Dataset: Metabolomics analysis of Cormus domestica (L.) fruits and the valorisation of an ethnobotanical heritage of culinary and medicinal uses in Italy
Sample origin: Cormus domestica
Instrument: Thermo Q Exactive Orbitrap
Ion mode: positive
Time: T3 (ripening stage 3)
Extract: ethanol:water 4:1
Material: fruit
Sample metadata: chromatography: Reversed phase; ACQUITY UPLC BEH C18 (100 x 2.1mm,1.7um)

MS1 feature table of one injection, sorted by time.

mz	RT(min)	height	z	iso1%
194.1513	8.72	1.3e6	-	-
362.3259	8.72	9.4e5	-	-
141.9584	8.73	2.4e6	-	-
273.1094	8.73	1.0e6	-	-
151.0050	8.74	4.0e6	1	5
290.2839	8.74	3.1e6	1	23
317.2084	8.74	1.2e6	-	-
119.0848	8.75	1.5e6	-	-
867.3708	8.76	2.9e6	1	59
338.2605	8.76	2.1e6	1	25
162.9914	8.76	1.5e6	-	-
628.4567	8.76	1.3e6	1	47
474.2845	8.77	7.7e6	1	30
499.1634	8.77	2.8e6	1	29
272.2581	8.77	1.1e6	-	-
515.1357	8.77	9.6e5	1	24
460.2688	8.77	9.0e6	1	32
476.2638	8.77	6.6e6	1	28
446.2534	8.77	5.2e6	1	21
119.0852	8.77	4.6e6	1	8
444.2375	8.77	3.5e6	1	29
462.2482	8.77	3.4e6	1	31
135.0801	8.77	3.4e6	1	10
281.1381	8.77	2.1e6	1	19
846.4414	8.77	2.1e6	1	57
505.1804	8.77	1.3e6	1	26
488.3002	8.78	2.0e6	1	32
523.1299	8.78	1.4e6	-	-
333.2033	8.78	1.4e6	1	21
107.0854	8.78	9.8e5	-	-
346.3102	8.78	8.5e6	1	26
243.0957	8.78	3.4e6	2	25
614.4409	8.80	1.1e6	-	-
270.2788	8.81	9.4e5	-	-
274.2737	8.82	9.9e5	-	-
419.2398	8.84	1.4e6	1	23
207.1351	8.84	1.3e6	-	-
348.3257	8.84	5.7e6	1	24
318.2788	8.84	2.3e6	1	26
223.1663	8.85	1.5e6	-	-
263.1977	8.85	1.2e6	-	-
333.2032	8.85	1.1e6	1	21
323.2190	8.86	3.5e6	1	18
252.2294	8.87	8.1e6	1	13
141.9583	8.87	2.5e6	-	-
186.2214	8.87	1.4e6	-	-
296.2194	8.87	2.2e6	1	16
231.2458	8.87	2.0e6	-	-
338.2604	8.87	2.0e6	1	28
151.9495	8.87	1.9e6	-	-
212.2370	8.87	1.7e6	-	-
527.3340	8.87	9.9e5	1	32
301.2846	8.88	1.6e6	-	-
186.1850	8.88	1.5e6	-	-
228.1958	8.88	1.3e6	-	-
84.9595	8.88	8.7e6	-	-
140.9522	8.88	8.0e6	-	-
142.9492	8.88	4.4e6	-	-
141.9583	8.88	2.4e6	-	-
295.2265	8.88	1.8e6	1	20
162.9914	8.88	1.6e6	-	-
132.9580	8.89	3.9e6	-	-
173.9847	8.89	3.7e6	-	-
335.2188	8.89	3.5e6	1	21
163.9873	8.89	2.7e6	-	-
330.2635	8.89	1.3e6	-	-
241.1769	8.90	1.5e6	-	-
361.1980	8.90	1.4e6	1	25
88.1119	8.90	3.2e6	-	-
247.1666	8.90	1.1e6	-	-
271.2264	8.91	3.2e6	1	17
237.1456	8.91	1.4e6	-	-
367.2452	8.91	1.1e6	-	-
257.2107	8.92	1.6e6	1	18
74.0963	8.93	5.9e6	-	-
102.1276	8.93	5.8e6	-	-
254.2475	8.94	4.3e6	1	17
162.9913	8.94	1.3e6	-	-
265.1771	8.95	1.7e6	1	17
249.1822	8.95	6.3e6	1	16
294.2060	8.95	2.3e6	1	19
191.1791	8.95	1.4e6	-	-
198.1849	8.95	1.1e6	-	-
209.1897	8.95	9.7e5	-	-
135.1165	8.95	9.5e5	-	-
299.1615	8.96	6.9e6	1	19
221.1169	8.96	2.5e6	1	15
337.2345	8.96	1.3e6	1	18
338.2603	8.97	2.1e6	1	23
173.0780	8.98	1.1e6	-	-
319.2240	8.98	6.4e6	1	22
311.1613	8.98	1.4e6	1	19
267.1563	8.98	1.2e6	-	-
297.2421	8.99	3.3e6	1	27
289.1790	8.99	1.1e6	-	-
354.2846	9.00	5.1e6	1	16
415.2110	9.00	4.9e6	1	28
149.0959	9.00	3.8e6	1	13
453.1668	9.00	2.5e6	1	28
162.9914	9.00	1.3e6	-	-
851.3967	9.00	9.8e5	1	54
359.2399	9.00	7.3e6	1	21
90.9765	9.00	4.6e6	-	-
230.2475	9.01	5.3e6	1	14
409.2556	9.02	1.7e6	1	21
134.9963	9.02	7.5e6	-	-
227.1638	9.02	5.7e6	1	14
295.2265	9.02	3.8e6	1	17
195.1377	9.02	2.9e6	1	12
213.1484	9.02	2.2e6	1	14
330.2635	9.02	2.0e6	1	22
357.2007	9.02	1.5e6	1	16
333.2032	9.02	1.4e6	-	-
149.1323	9.02	1.3e6	-	-
277.2160	9.02	1.3e6	-	-
309.2420	9.02	1.2e6	-	-
259.1665	9.03	1.5e6	-	-
209.1534	9.03	1.2e6	-	-
135.1165	9.03	1.1e6	-	-
153.1271	9.03	9.9e5	-	-
249.1822	9.04	8.0e6	1	14
325.1981	9.04	2.0e6	1	15
191.1791	9.04	1.6e6	1	17
140.0680	9.04	1.4e6	-	-
269.1720	9.04	1.2e6	-	-
318.2787	9.04	5.2e6	1	25
209.1897	9.04	1.1e6	-	-
265.2137	9.04	9.6e5	-	-
221.1895	9.05	1.0e6	-	-
338.2608	9.05	2.8e6	1	16
274.2734	9.06	1.2e6	-	-
348.3254	9.06	5.0e6	1	23
301.7351	9.06	1.3e6	-	-
241.1770	9.07	4.7e6	1	13
183.1351	9.07	2.0e6	-	-
721.5842	9.07	1.9e6	1	54
76.3243	9.07	1.3e6	-	-
643.5691	9.07	1.1e6	1	39
76.0735	9.07	4.4e6	-	-
212.2367	9.07	4.1e6	1	17
306.8938	9.07	1.4e6	-	-
303.5612	9.07	9.2e5	-	-
118.9789	9.08	4.1e6	-	-
91.0523	9.08	3.5e6	-	-
134.0961	9.08	2.5e6	-	-
653.5973	9.08	1.7e6	1	51
281.1731	9.08	1.0e6	-	-
76.1993	9.09	1.3e6	-	-
301.7410	9.09	1.1e6	-	-
116.9879	9.09	1.0e6	-	-
453.3358	9.10	2.6e6	1	29
506.3839	9.10	1.5e6	1	34
407.3296	9.10	1.1e6	-	-
605.3351	9.10	1.4e6	1	35
425.3412	9.10	1.1e6	-	-
579.3275	9.11	1.3e6	1	53
292.2239	9.11	1.0e6	-	-
325.1980	9.11	2.5e6	1	21
272.2583	9.11	2.5e6	1	20
294.2397	9.11	9.7e5	-	-
132.9580	9.12	3.8e6	-	-
335.2189	9.12	3.5e6	1	28
145.0493	9.12	2.3e6	-	-
162.9913	9.12	1.4e6	-	-
267.1562	9.12	1.3e6	-	-
140.0680	9.13	1.9e6	-	-
349.0596	9.13	1.3e6	1	21
302.2839	9.14	3.4e6	1	24
162.9913	9.14	1.4e6	-	-
267.1927	9.14	9.7e5	-	-
257.1508	9.15	2.3e6	1	16
338.2599	9.16	3.1e6	1	22
331.1875	9.16	1.5e6	1	20
365.1355	9.18	2.0e6	1	21
277.1796	9.18	8.0e6	1	18
271.1665	9.18	1.3e6	1	23
329.2794	9.18	1.0e6	-	-
290.2839	9.19	5.0e6	1	23
489.3568	9.19	1.9e6	1	33
161.0958	9.19	1.9e6	-	-
162.9913	9.19	1.4e6	-	-
203.1064	9.19	1.1e6	-	-
471.3463	9.19	1.1e6	1	33
437.1928	9.21	4.3e6	1	29
141.9583	9.21	1.8e6	-	-
162.9913	9.21	1.3e6	-	-
361.1980	9.22	1.9e6	1	20
244.2632	9.22	1.2e6	-	-
353.2299	9.22	1.1e6	-	-
293.2085	9.22	2.5e6	1	21
267.1563	9.22	2.0e6	1	12
287.1978	9.23	1.3e6	-	-
301.1771	9.23	1.2e6	-	-
271.1665	9.24	2.1e6	1	19
343.2952	9.24	7.7e6	1	20
365.2770	9.24	7.3e6	1	19
249.1846	9.24	5.4e6	1	17
340.2478	9.26	1.1e6	-	-
141.9584	9.27	1.9e6	-	-
281.1721	9.27	1.8e6	-	-
285.2034	9.27	1.2e6	-	-
309.2034	9.27	3.4e6	1	18
453.3358	9.27	2.3e6	1	37
342.2634	9.28	1.0e6	-	-
397.1895	9.28	1.0e6	-	-
306.2789	9.29	8.3e6	1	22
195.1378	9.29	4.6e6	1	11
357.2008	9.29	3.5e6	1	21
277.2160	9.29	3.1e6	1	22
333.2033	9.29	2.5e6	1	20
309.2422	9.29	2.4e6	1	20
383.2102	9.29	1.9e6	1	19
219.1741	9.29	1.5e6	-	-
311.2211	9.29	1.3e6	-	-
393.2607	9.29	1.2e6	1	26
213.1486	9.29	1.7e6	-	-
354.2553	9.29	9.4e5	-	-
256.2632	9.30	2.5e6	1	19
277.1197	9.30	2.1e6	1	18
149.1323	9.30	1.1e6	-	-
191.0853	9.30	5.1e6	1	17
437.1930	9.30	1.8e6	-	-
279.1928	9.30	1.5e6	-	-
292.2244	9.30	9.2e5	-	-
221.1507	9.32	2.1e6	-	-
340.3570	9.32	9.5e5	-	-
349.2345	9.33	1.9e6	1	20
381.2608	9.33	1.5e6	1	25
343.1536	9.33	1.5e6	1	19
338.2663	9.33	1.1e6	1	22
251.2003	9.33	9.8e5	-	-
163.0751	9.34	4.3e6	1	11
289.2135	9.34	1.3e6	-	-
265.1771	9.34	1.2e6	-	-
141.9583	9.35	1.7e6	-	-
273.1458	9.35	3.7e6	1	17
195.1016	9.35	3.2e6	1	13
185.0570	9.35	1.1e6	-	-
379.2450	9.36	2.4e6	1	25
256.2995	9.36	2.0e6	1	18
200.2006	9.36	1.7e6	-	-
337.2346	9.36	1.4e6	1	18
509.3234	9.37	4.6e6	1	31
161.0958	9.37	3.3e6	1	13
318.3152	9.38	4.5e6	1	24
302.3051	9.38	2.2e6	1	18
349.1407	9.38	1.1e6	-	-
201.0883	9.38	3.7e6	1	13
255.1927	9.38	1.5e6	-	-
177.1271	9.38	1.5e6	-	-
305.1507	9.38	1.5e6	-	-
159.1166	9.39	2.7e6	1	16
284.2218	9.39	1.4e6	-	-
312.2530	9.39	1.2e6	1	20
175.1115	9.39	9.9e5	-	-
141.9584	9.39	1.9e6	-	-
273.1822	9.39	1.4e6	-	-
296.2582	9.40	1.3e6	-	-
255.2427	9.40	1.6e6	-	-
162.9915	9.41	1.3e6	-	-
292.2245	9.41	9.5e5	-	-
251.1639	9.41	1.4e6	1	20
342.3726	9.43	1.0e6	-	-
380.3307	9.43	1.1e6	1	33
511.3388	9.44	5.7e6	1	32
311.2212	9.44	1.2e6	-	-
453.3356	9.44	1.0e6	-	-
789.4905	9.44	9.4e5	1	48
163.0387	9.45	7.1e6	1	9
181.0492	9.45	6.9e6	1	11
333.2031	9.45	4.8e6	1	16
579.2922	9.45	4.7e6	1	41
205.0857	9.45	4.5e6	1	13
324.2165	9.45	3.8e6	1	21
317.1146	9.45	3.4e6	1	20
338.2320	9.45	3.0e6	1	19
159.1166	9.45	2.1e6	-	-
369.1280	9.45	1.6e6	-	-
363.1110	9.45	1.4e6	-	-
293.2098	9.45	1.2e6	-	-
278.2476	9.45	1.1e6	-	-
223.0964	9.45	1.0e6	-	-
361.1980	9.45	9.2e5	-	-
181.9787	9.45	4.9e6	-	-
125.9860	9.45	4.2e6	-	-
142.0347	9.45	2.1e6	-	-
286.2737	9.45	1.2e6	-	-
346.3100	9.45	1.1e6	-	-
455.1589	9.46	1.0e6	1	30
349.2708	9.47	5.5e6	1	20
309.2784	9.47	1.0e6	-	-
313.1430	9.48	3.1e6	1	25
338.2661	9.48	2.7e6	1	20
211.1090	9.48	1.2e6	-	-
326.2452	9.48	1.9e6	-	-
98.9839	9.48	1.6e6	-	-
144.9479	9.49	3.4e6	-	-
524.4431	9.49	1.6e6	1	33
318.2400	9.49	5.6e6	1	19
296.2581	9.49	1.7e6	1	23
162.9913	9.49	1.3e6	-	-
271.2199	9.49	1.3e6	-	-
280.2608	9.50	5.5e6	1	18
141.9583	9.50	1.9e6	-	-
295.1666	9.50	1.7e6	-	-
240.2682	9.50	1.5e6	-	-
255.1927	9.50	1.0e6	-	-
281.1720	9.51	8.7e6	1	19
259.1901	9.52	3.3e6	1	14
323.2191	9.52	1.2e6	-	-
536.4304	9.52	1.1e6	1	43
317.1146	9.52	6.3e6	1	18
310.2007	9.52	1.7e6	-	-
387.0774	9.52	1.4e6	-	-
288.2531	9.52	1.4e6	-	-
395.1375	9.52	9.9e5	-	-
403.2813	9.52	9.4e5	-	-
324.2164	9.53	5.6e6	1	23
338.2320	9.53	3.9e6	1	19
363.1109	9.53	2.9e6	1	17
310.2349	9.53	2.4e6	1	20
369.1280	9.53	2.2e6	1	18
121.0282	9.53	1.4e6	-	-
265.1770	9.53	1.1e6	-	-
251.2003	9.54	6.9e6	1	16
377.2658	9.54	2.9e6	1	27
391.2450	9.54	1.7e6	1	27
191.1791	9.54	1.5e6	1	21
217.1042	9.54	9.2e5	-	-
338.2661	9.54	5.4e6	1	20
347.2552	9.54	1.6e6	1	19
292.2244	9.55	1.2e6	-	-
88.1119	9.57	3.9e6	-	-
493.3284	9.57	1.9e6	1	33
315.1934	9.57	1.4e6	-	-
293.2447	9.58	1.4e6	-	-
374.3261	9.58	1.2e6	-	-
346.3099	9.59	1.6e6	1	29
361.2216	9.59	4.5e6	1	22
378.2485	9.59	1.5e6	-	-
162.9914	9.59	1.4e6	-	-
366.2922	9.59	9.5e5	-	-
320.2560	9.60	2.7e6	1	23
495.3445	9.60	1.5e6	1	31
473.3618	9.60	9.8e5	1	30
258.2790	9.61	5.0e6	1	20
222.1826	9.61	4.7e6	1	17
333.2033	9.61	4.3e6	1	22
293.1720	9.61	3.3e6	1	19
141.9584	9.61	1.7e6	-	-
311.2213	9.61	1.3e6	-	-
328.2482	9.61	1.1e6	-	-
317.2084	9.62	5.3e6	1	18
277.2161	9.62	4.8e6	1	24
393.2605	9.62	2.4e6	1	25
240.2682	9.62	1.3e6	-	-
348.3257	9.62	5.3e6	1	28
91.0543	9.62	4.9e6	1	8
91.0525	9.62	2.7e6	-	-
83.0815	9.62	2.3e6	-	-
285.2421	9.63	3.4e6	1	17
271.2263	9.63	1.9e6	1	16
293.2087	9.64	5.6e6	1	19
141.9584	9.64	1.7e6	-	-
295.1873	9.64	1.1e6	-	-
330.3153	9.66	9.2e5	-	-
287.1979	9.67	1.4e6	1	16
495.3444	9.67	1.3e6	1	32
473.3620	9.67	2.7e6	1	35
455.3514	9.67	2.1e6	1	33
284.3309	9.67	1.6e6	1	23
162.9915	9.67	1.3e6	-	-
365.2659	9.68	4.2e6	1	23
493.3283	9.68	1.1e6	1	29
318.2401	9.69	4.2e6	1	18
141.9583	9.69	1.5e6	-	-
296.2581	9.69	1.3e6	1	25
309.2034	9.69	9.8e5	-	-
303.1693	9.70	1.3e6	-	-
235.1664	9.70	1.3e6	-	-
313.2735	9.72	2.6e6	1	18
299.2579	9.72	1.7e6	1	18
157.0832	9.72	1.6e6	-	-
265.1772	9.72	1.5e6	-	-
379.2816	9.72	1.1e6	1	24
305.2448	9.72	1.0e6	-	-
467.3491	9.73	1.5e6	1	33
281.2473	9.73	1.1e6	1	26
173.0781	9.73	1.2e6	-	-
340.2821	9.74	8.1e6	1	20
320.2558	9.74	7.4e6	1	19
214.2163	9.74	1.9e6	-	-
280.2633	9.74	2.9e6	1	21
141.9584	9.74	1.6e6	-	-
310.2374	9.75	3.3e6	1	22
345.2033	9.75	1.7e6	1	20
349.2345	9.75	4.5e6	1	22
291.1929	9.75	2.2e6	-	-
107.0490	9.75	1.5e6	-	-
311.1616	9.75	1.4e6	-	-
